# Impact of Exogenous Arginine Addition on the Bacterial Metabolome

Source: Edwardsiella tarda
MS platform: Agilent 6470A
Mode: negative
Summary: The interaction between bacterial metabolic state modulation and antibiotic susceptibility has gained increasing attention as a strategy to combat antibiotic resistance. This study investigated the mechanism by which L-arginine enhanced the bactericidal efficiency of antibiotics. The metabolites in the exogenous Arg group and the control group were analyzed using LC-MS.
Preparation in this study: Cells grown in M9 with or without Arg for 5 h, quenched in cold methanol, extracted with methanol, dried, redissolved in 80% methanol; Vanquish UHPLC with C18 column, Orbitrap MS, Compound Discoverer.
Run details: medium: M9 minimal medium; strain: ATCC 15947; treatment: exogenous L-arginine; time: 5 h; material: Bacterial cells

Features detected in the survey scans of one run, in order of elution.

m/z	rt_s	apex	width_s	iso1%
566.903	680	6.7e5	16	-
634.891	680	4.5e5	15	-
115.896	680	1.0e6	4	-
130.915	680	8.2e5	4	-
718.856	681	1.6e6	11	-
498.915	681	8.7e5	17	-
591.291	681	6.5e5	10	31
624.868	681	4.4e5	11	-
854.832	681	4.1e5	15	-
650.868	682	2.8e6	13	13
430.928	682	1.3e6	17	20
144.998	682	1.1e6	42	-
786.844	682	9.3e5	13	-
130.937	682	5.9e5	23	-
556.881	682	5.4e5	11	-
583.884	682	5.3e5	11	-
227.966	682	5.3e5	31	-
635.449	682	3.8e5	7	-
692.856	682	3.2e5	17	-
132.951	683	3.3e5	53	-
130.970	683	8.4e5	26	-
112.989	684	1.3e6	8	-
130.949	684	1.1e6	23	-
112.992	684	3.3e5	29	-
420.907	684	7.3e5	13	-
600.838	684	3.5e5	14	-
504.865	685	8.1e5	19	-
572.851	685	6.4e5	26	-
532.850	685	5.8e5	16	-
640.839	685	5.4e5	20	-
848.815	685	5.2e5	12	-
628.874	685	5.0e5	14	-
174.944	685	4.9e5	14	-
438.875	685	3.6e5	9	-
560.886	686	7.9e5	15	-
488.894	686	5.4e5	17	-
130.916	686	8.2e5	26	-
228.963	686	7.4e5	31	-
645.855	686	4.0e5	22	-
780.827	687	1.0e6	11	-
174.970	687	4.2e5	9	-
712.839	688	1.9e6	14	-
464.863	688	1.2e6	21	-
618.852	688	4.8e5	17	-
382.911	688	4.3e5	17	-
910.785	688	3.8e5	8	-
671.466	688	3.5e5	43	54
448.910	688	3.4e5	19	-
550.864	689	7.1e5	22	-
450.268	689	6.5e5	5	-
314.923	689	5.7e5	33	-
690.845	689	4.5e5	13	-
686.839	689	4.0e5	16	-
1035.568	689	3.8e5	50	-
592.364	689	7.9e5	31	-
352.920	689	7.8e5	20	-
424.911	690	1.7e6	29	23
507.291	690	7.5e5	50	-
842.798	690	6.5e5	12	-
508.275	690	4.1e5	25	-
748.809	690	3.6e5	20	-
174.999	690	1.5e6	7	-
492.898	690	1.2e6	23	26
174.947	690	1.1e6	11	-
774.810	691	1.4e6	19	18
174.946	691	8.4e5	8	-
622.857	691	8.0e5	22	-
707.825	691	4.1e5	25	-
100.951	691	3.2e5	91	-
680.822	692	5.0e5	25	-
482.877	692	7.7e5	32	-
200.858	692	3.6e5	26	-
284.932	693	7.1e5	27	-
445.531	693	6.8e5	22	-
512.868	693	4.3e5	20	-
414.889	693	1.3e6	31	-
414.546	693	9.2e5	22	27
115.915	693	5.6e5	5	-
634.823	693	5.2e5	26	-
594.820	693	4.8e5	23	-
130.937	693	4.1e5	17	-
702.810	693	3.5e5	25	-
324.134	693	3.2e5	16	-
706.822	694	2.5e6	19	-
356.923	694	2.0e6	31	18
768.793	694	1.2e6	23	20
836.781	694	7.9e5	17	-
696.793	694	4.3e5	28	-
701.808	694	3.8e5	17	-
684.827	694	3.4e5	22	-
174.947	695	1.4e6	19	-
554.869	695	9.7e5	26	29
631.435	695	7.0e5	29	-
174.913	695	1.6e6	8	-
444.881	695	8.7e5	25	-
458.863	695	4.8e5	31	-
904.769	695	4.6e5	18	-
528.291	695	4.1e5	32	-
119.001	695	3.2e5	33	-
742.793	695	3.2e5	21	-
373.904	696	1.3e6	31	-
115.897	696	1.1e6	23	-
592.866	696	5.7e5	26	-
131.950	696	5.1e5	26	-
215.881	696	4.1e5	23	-
130.951	696	3.2e5	43	-
642.829	696	3.2e5	26	-
612.835	697	7.0e5	26	-
1013.586	698	1.9e6	29	-
441.892	698	1.6e6	29	-
278.914	698	1.5e6	31	-
115.924	698	1.5e6	12	-
660.466	698	5.7e5	19	-
404.556	698	5.0e5	20	-
1012.574	698	4.8e5	20	-
1015.593	698	3.6e5	26	-
291.906	698	8.2e5	5	-
242.873	698	3.6e5	25	-
243.015	699	3.5e5	32	-
446.033	699	3.3e5	10	-
259.872	700	9.1e5	22	23
1011.571	700	8.2e5	21	-
506.850	700	5.0e5	23	-
574.839	700	4.8e5	23	-
437.267	700	3.7e5	7	-
215.845	700	3.2e5	22	-
505.281	701	2.6e6	22	54
174.911	701	1.7e6	11	-
1014.590	701	1.0e6	33	-
571.850	701	9.1e5	22	-
986.559	701	6.4e5	17	-
830.763	701	4.2e5	20	-
146.921	701	4.1e5	27	-
304.817	701	3.9e5	16	-
593.369	701	3.7e5	25	-
304.934	701	3.7e5	26	-
521.283	701	3.2e5	6	-
632.817	701	2.1e6	22	14
231.931	701	2.0e6	2	-
592.837	701	7.7e5	24	-
189.931	701	6.2e5	11	-
485.767	701	5.3e5	16	-
716.778	701	5.2e5	21	-
534.801	701	4.3e5	22	-
319.889	701	4.1e5	8	-
722.796	701	4.0e5	25	-
616.840	701	3.8e5	25	-
392.868	701	3.2e5	27	-
435.875	702	8.1e5	26	-
174.972	702	4.3e5	6	-
101.923	702	3.2e5	76	-
418.894	702	1.3e6	28	-
304.931	702	4.2e5	22	-
242.955	702	3.6e5	31	-
971.539	702	3.4e5	12	-
674.805	703	4.6e5	25	-
173.929	703	3.8e5	7	-
243.011	703	3.4e5	20	-
1115.555	703	3.2e5	17	-
700.805	704	2.0e6	23	-
174.997	704	1.7e6	17	-
486.881	704	1.2e6	28	-
985.555	704	1.2e6	17	-
485.265	704	8.8e5	15	-
476.860	704	8.6e5	28	-
945.524	704	6.2e5	14	48
503.785	704	5.3e5	22	-
648.790	704	5.3e5	20	-
606.818	704	4.4e5	23	-
305.010	704	4.0e5	20	-
472.257	704	1.9e6	13	43
438.863	704	5.7e5	21	-
762.776	704	4.1e5	20	-
174.948	705	1.6e6	22	-
394.890	707	2.1e6	20	-
586.819	707	1.6e6	19	-
204.966	707	7.1e5	12	-
207.967	707	6.3e5	14	-
472.832	707	3.2e5	17	-
674.485	707	1.6e6	16	-
1177.526	707	4.0e5	17	-
174.973	708	4.5e5	5	-
408.873	709	6.7e5	26	-
242.874	709	3.8e5	10	-
660.825	709	3.6e5	32	-
572.299	709	3.2e5	9	-
524.848	710	1.3e6	24	-
659.466	710	1.1e6	13	-
503.283	710	8.9e5	20	-
310.939	710	3.3e5	5	-
520.300	710	1.1e6	8	-
1109.539	710	6.9e5	18	63
591.292	710	4.6e5	8	-
1061.584	710	3.9e5	16	-
675.488	710	3.5e5	17	-
520.834	710	3.4e5	26	-
654.807	711	8.8e5	23	-
499.783	711	3.5e5	13	-
116.905	713	5.5e5	12	-
191.931	713	3.9e5	13	-
174.948	714	1.7e6	5	-
116.931	715	7.7e5	38	-
321.889	715	5.6e5	19	-
298.653	715	3.4e5	7	-
174.965	716	2.0e6	33	-
237.924	716	3.7e5	21	-
275.916	717	3.2e5	5	-
